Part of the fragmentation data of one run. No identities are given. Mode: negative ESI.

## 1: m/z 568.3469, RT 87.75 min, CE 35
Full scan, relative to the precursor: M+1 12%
506.679 <6%>
507.443 <55%>
508.290 <100%>
549.495 <6%>

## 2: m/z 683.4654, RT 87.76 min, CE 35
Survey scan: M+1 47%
235.036 <3%>
253.301 <10%>
277.278 <100%>
341.289 <3%>
421.314 <6%>
423.315 <16%>
445.027 <2%>
447.272 <4%>
479.352 <3%>
500.549 <2%>
547.081 <3%>
567.421 <4%>
579.296 <2%>
585.644 <3%>
609.411 <4%>
613.545 <2%>
637.209 <3%>
639.303 <6%>
647.042 <2%>
653.402 <2%>
665.515 <7%>
668.224 <2%>

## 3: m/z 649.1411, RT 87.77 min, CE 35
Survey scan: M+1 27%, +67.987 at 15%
195.020 <2%>
285.055 <4%>
502.358 <4%>
503.228 <2%>
518.289 <3%>
529.066 <3%>
548.538 <2%>
563.526 <2%>
577.648 <4%>
585.364 <10%>
602.206 <4%>
603.537 <8%>
605.243 <100%>
626.940 <5%>
629.223 <4%>
631.265 <6%>

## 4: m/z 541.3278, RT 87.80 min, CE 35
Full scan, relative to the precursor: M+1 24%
481.268 <100%>
523.513 <3%>

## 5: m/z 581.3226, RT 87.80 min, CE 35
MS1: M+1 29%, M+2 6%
347.334 <6%>
365.378 <12%>
381.038 <2%>
562.807 <7%>
563.409 <100%>

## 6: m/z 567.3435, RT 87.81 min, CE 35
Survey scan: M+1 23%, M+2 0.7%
507.576 <100%>
508.363 <95%>
549.584 <3%>

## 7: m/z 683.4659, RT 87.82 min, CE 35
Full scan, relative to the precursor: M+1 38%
253.276 <6%>
277.256 <100%>
279.294 <20%>
395.356 <2%>
423.284 <18%>
451.354 <3%>
521.343 <2%>
614.855 <2%>
615.564 <5%>
617.252 <3%>
637.361 <4%>
639.396 <4%>
665.504 <7%>
674.960 <2%>

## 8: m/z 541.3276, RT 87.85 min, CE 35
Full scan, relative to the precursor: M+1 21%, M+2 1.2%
481.268 <100%>
523.394 <3%>

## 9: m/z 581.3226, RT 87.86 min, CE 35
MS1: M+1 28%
347.271 <7%>
365.369 <9%>
563.280 <100%>

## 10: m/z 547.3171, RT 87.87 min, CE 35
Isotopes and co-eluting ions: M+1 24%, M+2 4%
349.408 <100%>

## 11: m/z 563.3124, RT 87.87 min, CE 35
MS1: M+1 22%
269.039 <76%>
270.197 <4%>
311.089 <3%>
347.382 <100%>
365.271 <68%>
431.174 <15%>
545.389 <2%>

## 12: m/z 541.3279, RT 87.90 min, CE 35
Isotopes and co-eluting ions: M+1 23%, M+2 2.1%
481.315 <100%>
523.434 <4%>

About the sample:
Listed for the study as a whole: Petroselinum crispum, blank sample
Acquired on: LTQ-FT (Thermo Fisher Scientific)
Sample: organism: Petroselinum crispum; tissue: shoot; cultivar: Paramount
Title: LC-MS analysis of parsley
